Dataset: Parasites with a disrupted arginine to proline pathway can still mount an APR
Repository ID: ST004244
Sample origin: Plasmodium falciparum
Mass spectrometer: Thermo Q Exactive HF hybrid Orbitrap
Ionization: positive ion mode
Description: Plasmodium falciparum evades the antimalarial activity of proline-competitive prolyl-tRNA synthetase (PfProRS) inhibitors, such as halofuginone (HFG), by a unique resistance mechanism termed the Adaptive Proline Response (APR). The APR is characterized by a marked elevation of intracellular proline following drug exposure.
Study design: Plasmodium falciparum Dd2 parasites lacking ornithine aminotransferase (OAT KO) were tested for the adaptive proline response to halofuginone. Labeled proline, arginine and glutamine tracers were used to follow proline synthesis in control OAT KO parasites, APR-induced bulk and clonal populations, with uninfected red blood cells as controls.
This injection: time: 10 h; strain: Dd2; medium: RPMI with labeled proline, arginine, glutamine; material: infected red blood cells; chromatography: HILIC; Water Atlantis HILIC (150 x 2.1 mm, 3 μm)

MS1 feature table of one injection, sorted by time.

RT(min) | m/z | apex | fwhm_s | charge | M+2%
8.42 | 184.985 | 6.2e5 | 2 | - | -
8.43 | 152.093 | 1.1e6 | 8 | - | -
8.43 | 137.071 | 3.9e5 | 4 | - | -
8.44 | 100.075 | 2.8e6 | 2 | - | -
8.45 | 74.096 | 1.7e6 | 3 | - | -
8.45 | 170.032 | 7.9e5 | 1 | - | -
8.47 | 207.206 | 6.8e5 | 3 | 1 | -
8.48 | 154.058 | 1.5e6 | 1 | - | -
8.48 | 158.027 | 1.8e6 | 3 | - | -
8.50 | 152.022 | 2.0e6 | 2 | - | -
8.50 | 199.156 | 1.5e6 | 4 | 2 | -
8.51 | 218.138 | 2.3e6 | 3 | - | -
8.51 | 192.014 | 1.4e6 | 2 | - | -
8.51 | 152.022 | 2.7e6 | 2 | - | -
8.51 | 187.225 | 1.3e6 | 8 | - | -
8.51 | 184.985 | 1.3e6 | 6 | - | -
8.51 | 361.039 | 3.7e5 | 2 | - | -
8.52 | 172.030 | 2.9e6 | 3 | - | -
8.52 | 90.055 | 2.4e6 | 2 | 1 | -
8.52 | 133.074 | 2.4e6 | 3 | 1 | -
8.52 | 74.096 | 2.2e6 | 2 | - | -
8.52 | 192.014 | 1.3e6 | 3 | - | -
8.52 | 114.066 | 5.2e5 | 5 | - | -
8.53 | 307.109 | 1.0e6 | 4 | 1 | -
8.53 | 438.178 | 9.6e5 | 3 | 1 | -
8.53 | 323.083 | 7.9e5 | 3 | - | -
8.53 | 432.170 | 4.6e5 | 3 | - | -
8.53 | 171.036 | 1.6e6 | 3 | 1 | 8
8.53 | 176.040 | 1.3e6 | 4 | 1 | -
8.53 | 416.196 | 1.1e6 | 3 | 1 | -
8.53 | 207.988 | 7.5e5 | 5 | - | -
8.53 | 143.959 | 6.5e5 | 9 | - | -
8.53 | 301.101 | 6.0e5 | 3 | - | -
8.53 | 454.152 | 5.2e5 | 3 | - | -
8.53 | 158.027 | 1.8e6 | 2 | - | -
8.54 | 239.105 | 3.4e6 | 1 | - | -
8.54 | 196.169 | 2.8e6 | 4 | - | -
8.54 | 172.030 | 2.6e6 | 2 | - | -
8.54 | 74.096 | 2.4e6 | 3 | - | -
8.54 | 155.062 | 6.4e5 | 4 | - | -
8.54 | 139.988 | 5.4e5 | 7 | - | -
8.54 | 171.029 | 4.1e5 | 4 | - | -
8.55 | 184.985 | 1.6e6 | 2 | - | -
8.55 | 161.130 | 4.8e5 | 3 | - | -
8.55 | 182.115 | 3.7e5 | 2 | - | -
8.55 | 130.159 | 6.7e5 | 8 | - | -
8.55 | 102.128 | 5.0e5 | 20 | - | -
8.56 | 152.022 | 2.0e6 | 3 | - | -
8.56 | 158.027 | 2.0e6 | 2 | - | -
8.57 | 141.000 | 7.4e5 | 8 | - | -
8.57 | 125.986 | 5.5e5 | 8 | - | -
8.58 | 100.075 | 2.9e6 | 3 | - | -
8.58 | 163.133 | 8.2e5 | 2 | - | -
8.58 | 200.050 | 7.7e5 | 1 | - | -
8.58 | 144.982 | 7.2e5 | 18 | - | -
8.58 | 440.640 | 4.8e5 | 8 | 2 | -
8.58 | 146.980 | 3.8e5 | 26 | - | -
8.60 | 196.169 | 3.1e6 | 6 | - | -
8.60 | 161.136 | 2.6e6 | 1 | - | -
8.60 | 133.080 | 1.0e6 | 2 | - | -
8.61 | 184.985 | 1.8e6 | 3 | - | -
8.61 | 440.138 | 9.7e5 | 10 | - | -
8.61 | 74.096 | 2.3e6 | 4 | - | -
8.61 | 199.056 | 1.9e6 | 2 | 1 | 8
8.61 | 163.133 | 9.8e5 | 3 | - | -
8.61 | 133.080 | 7.7e5 | 2 | - | -
8.61 | 118.086 | 7.6e5 | 11 | - | -
8.61 | 144.982 | 7.6e5 | 2 | - | -
8.61 | 143.959 | 7.5e5 | 2 | - | -
8.61 | 130.159 | 6.9e5 | 1 | - | -
8.62 | 100.075 | 2.9e6 | 3 | - | -
8.62 | 158.027 | 1.8e6 | 2 | - | -
8.62 | 118.065 | 6.1e5 | 2 | - | -
8.63 | 105.110 | 1.2e6 | 1 | - | -
8.63 | 199.189 | 5.2e5 | 1 | - | -
8.63 | 158.027 | 2.2e6 | 3 | - | -
8.63 | 141.000 | 8.0e5 | 8 | - | -
8.64 | 199.056 | 1.3e6 | 1 | - | -
8.64 | 184.985 | 1.8e6 | 3 | - | -
8.64 | 124.087 | 1.4e6 | 2 | - | -
8.64 | 105.110 | 1.2e6 | 1 | - | -
8.64 | 161.100 | 8.7e5 | 2 | - | -
8.64 | 118.086 | 7.9e5 | 2 | - | -
8.64 | 144.982 | 7.6e5 | 2 | - | -
8.64 | 117.068 | 6.9e5 | 2 | - | -
8.64 | 210.089 | 4.4e5 | 8 | - | -
8.64 | 154.058 | 4.3e5 | 4 | - | -
8.65 | 74.096 | 2.2e6 | 2 | - | -
8.65 | 186.981 | 7.1e5 | 12 | - | -
8.65 | 139.988 | 5.0e5 | 5 | - | -
8.65 | 187.225 | 1.1e6 | 2 | - | -
8.65 | 163.133 | 9.2e5 | 1 | - | -
8.65 | 143.959 | 7.9e5 | 4 | - | -
8.65 | 130.159 | 6.1e5 | 3 | - | -
8.66 | 100.075 | 2.9e6 | 3 | - | -
8.66 | 216.063 | 9.6e5 | 4 | 1 | -
8.67 | 140.995 | 4.8e5 | 12 | - | -
8.67 | 182.079 | 2.7e6 | 6 | - | -
8.67 | 161.100 | 8.6e5 | 1 | - | -
8.68 | 118.086 | 8.0e5 | 2 | - | -
